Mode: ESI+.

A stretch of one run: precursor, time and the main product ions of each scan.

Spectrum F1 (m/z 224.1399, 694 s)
81.0323; 7 / 91.0552; 39 / 91.0713; 8 / 93.0704; 54 / 94.0765; 7 / 96.9399; 7 / 105.0550; 7 / 115.9657; 7 / 117.9789; 7 / 119.0516; 27 / 120.0531; 7 / 121.0642; 60 / 121.0852; 6 / 122.0726; 6 / 131.9740; 7 / 135.0072; 5 / 135.9658; 6 / 140.9534; 7 / 145.0631; 6 / 145.1018; 5 / 149.0262; 6 / 150.9798; 6 / 155.9769; 7 / 163.0507; 7 / 165.0550; 100 / 165.0668; 25 / 165.0799; 24 / 166.0589; 25 / 169.0413; 7 / 171.0254; 7 / 192.9086; 7 / 195.1240; 6 / 196.9759; 8 / 198.1895; 7 / 204.9485; 5 / 207.0335; 6

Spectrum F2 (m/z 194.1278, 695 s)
81.0336; 6 / 90.0478; 8 / 95.0501; 8 / 102.9506; 10 / 103.0547; 6 / 105.0472; 8 / 105.0752; 15 / 106.0758; 7 / 107.0504; 25 / 108.0430; 4 / 108.0526; 6 / 110.0717; 8 / 115.0559; 6 / 125.0059; 6 / 132.9924; 6 / 133.0612; 9 / 133.0701; 6 / 135.0090; 4 / 135.0452; 100 / 135.0872; 7 / 136.0475; 20 / 136.0819; 8 / 138.0659; 3 / 154.9690; 7 / 166.0532; 9 / 166.9816; 7 / 168.9497; 8 / 171.0154; 8 / 184.9637; 7 / 192.1291; 5 / 192.1418; 7

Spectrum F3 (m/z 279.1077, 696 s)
90.9514; 11 / 95.0053; 21 / 118.9420; 9 / 121.0431; 9 / 122.9741; 8 / 135.0837; 8 / 135.9480; 11 / 146.0068; 9 / 149.0233; 64 / 151.0024; 9 / 152.0607; 13 / 153.0673; 8 / 153.9603; 13 / 155.9864; 8 / 159.9827; 17 / 167.0410; 9 / 171.0368; 25 / 173.0512; 14 / 175.0365; 8 / 176.9851; 87 / 177.9859; 24 / 180.9777; 8 / 183.0379; 27 / 189.0184; 9 / 193.0022; 8 / 194.9949; 24 / 195.9931; 8 / 196.0189; 8 / 203.0058; 13 / 204.0028; 10 / 204.0181; 8 / 205.0076; 9 / 217.9558; 10 / 219.0577; 100 / 231.0839; 9 / 251.9137; 8

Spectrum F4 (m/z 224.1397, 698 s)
77.0396; 6 / 79.0506; 5 / 79.0628; 6 / 91.0551; 35 / 91.0734; 7 / 92.0534; 6 / 92.0769; 5 / 93.0697; 61 / 94.0706; 6 / 95.0531; 6 / 97.9918; 7 / 103.0501; 6 / 103.0578; 6 / 106.0459; 6 / 107.0857; 7 / 119.0502; 14 / 121.0694; 29 / 121.0793; 10 / 121.0885; 7 / 130.9892; 5 / 131.9968; 6 / 144.9838; 4 / 151.0231; 5 / 153.9569; 6 / 155.9883; 5 / 159.9693; 10 / 163.0351; 5 / 163.0739; 15 / 165.0567; 100 / 166.0611; 7 / 187.9717; 5 / 203.8826; 6 / 204.9178; 5 / 216.9467; 4 / 220.8786; 7 / 222.2025; 5

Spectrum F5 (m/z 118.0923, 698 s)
88.9386; 97 / 102.0548; 94 / 103.9471; 100 / 113.9681; 77

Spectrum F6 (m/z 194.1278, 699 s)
80.0568; 4 / 87.8893; 6 / 91.0555; 11 / 92.9043; 8 / 95.0486; 6 / 103.0547; 6 / 105.0725; 35 / 106.8561; 3 / 107.0501; 53 / 107.0793; 6 / 108.9008; 6 / 117.0364; 6 / 119.0555; 3 / 119.9491; 8 / 125.0042; 6 / 133.0709; 18 / 133.9775; 6 / 134.8454; 2 / 134.9965; 6 / 135.0442; 100 / 135.8927; 3 / 136.0158; 3 / 136.0479; 6 / 136.0622; 7 / 137.0497; 7 / 138.0658; 20 / 150.9911; 7 / 153.0541; 6 / 157.0455; 8 / 158.8867; 2 / 163.1915; 3 / 166.0295; 5 / 178.0877; 7 / 189.8358; 3

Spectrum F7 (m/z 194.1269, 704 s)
77.0369; 6 / 79.0533; 7 / 89.0368; 5 / 96.0242; 2 / 97.0138; 6 / 101.9389; 8 / 105.0723; 6 / 105.0880; 5 / 107.0478; 50 / 114.0564; 6 / 117.0712; 4 / 117.9324; 5 / 118.9486; 5 / 122.0743; 5 / 123.9657; 3 / 133.0649; 25 / 133.8695; 1 / 134.0674; 7 / 135.0450; 100 / 135.0695; 3 / 136.0444; 5 / 136.0765; 4 / 144.9543; 5 / 146.9647; 5 / 147.0779; 4 / 147.9480; 4 / 158.9466; 6 / 159.9672; 6 / 166.9896; 9 / 178.9733; 5 / 188.9826; 2 / 192.1397; 4 / 194.1306; 11

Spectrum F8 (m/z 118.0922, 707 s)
76.9658; 2 / 86.9475; 6 / 118.0892; 100

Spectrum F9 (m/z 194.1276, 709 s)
79.0574; 15 / 79.0696; 5 / 85.9441; 5 / 90.9055; 3 / 91.0524; 29 / 92.9013; 4 / 94.9009; 6 / 95.1128; 3 / 105.0718; 13 / 107.0501; 57 / 107.0778; 8 / 107.9587; 6 / 108.0510; 10 / 109.0334; 6 / 119.0505; 5 / 119.0856; 9 / 123.9674; 4 / 125.0042; 6 / 125.0367; 2 / 133.0662; 22 / 133.0754; 9 / 134.1530; 2 / 135.0445; 100 / 135.0605; 14 / 135.1673; 3 / 136.0491; 18 / 137.1268; 2 / 156.0055; 6 / 174.0900; 7 / 176.0669; 2 / 184.1859; 2 / 191.9572; 9 / 192.1413; 18 / 194.1268; 14

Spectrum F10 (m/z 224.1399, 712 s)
79.0531; 7 / 91.0548; 49 / 92.0582; 8 / 93.0704; 56 / 95.0480; 8 / 120.0732; 5 / 121.0674; 20 / 132.9659; 6 / 135.0285; 5 / 135.0695; 6 / 136.0497; 6 / 146.9702; 7 / 151.0513; 5 / 152.0218; 7 / 153.0126; 8 / 155.0215; 13 / 156.9984; 8 / 158.9968; 6 / 165.0548; 100 / 165.0779; 10 / 166.0582; 8 / 166.0690; 6 / 169.0346; 35 / 170.0359; 5 / 171.0144; 22 / 171.0309; 9 / 173.0312; 7 / 182.9974; 5 / 194.9966; 7 / 195.0902; 20 / 196.9757; 38 / 197.9913; 5 / 206.1116; 6 / 207.0278; 6 / 209.0118; 8 / 217.0033; 9

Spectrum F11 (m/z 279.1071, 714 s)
91.0530; 13 / 95.0512; 17 / 128.0627; 27 / 129.0719; 33 / 136.9888; 14 / 142.0186; 14 / 144.9541; 28 / 149.0226; 100 / 149.9846; 21 / 153.9586; 39 / 153.9740; 14 / 171.0311; 29 / 172.9165; 15 / 173.0030; 13 / 176.9758; 19 / 176.9867; 83 / 177.9723; 24 / 178.9815; 23 / 178.9907; 21 / 179.0026; 49 / 180.0152; 16 / 192.9937; 13 / 201.0478; 18 / 203.0021; 19 / 204.0053; 24 / 210.0865; 13 / 212.9228; 14 / 219.0193; 13 / 219.0480; 23 / 219.0626; 64 / 220.0581; 14 / 226.1032; 16 / 230.9257; 13 / 238.0540; 15 / 245.8905; 15 / 257.9030; 14

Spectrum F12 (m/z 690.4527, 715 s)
100.0802; 2 / 102.0904; 2 / 118.0867; 7 / 118.0972; 2 / 140.0697; 1 / 168.0615; 1 / 183.0834; 35 / 183.1084; 4 / 184.0903; 3 / 201.0948; 100 / 201.1348; 2 / 201.1425; 2 / 201.1986; 1 / 202.0990; 15 / 202.1221; 3 / 203.0834; 2 / 203.0953; 2 / 246.0891; 7 / 246.1066; 1 / 400.0375; 1 / 413.9777; 1 / 414.2238; 1 / 471.7072; 1 / 509.0022; 1 / 610.4114; 2 / 611.7479; 1 / 628.4227; 10 / 629.4061; 2 / 629.4334; 3 / 630.4453; 2 / 646.4189; 6 / 646.4352; 5 / 646.5152; 1 / 647.4255; 4 / 647.6771; 2 / 677.9349; 1
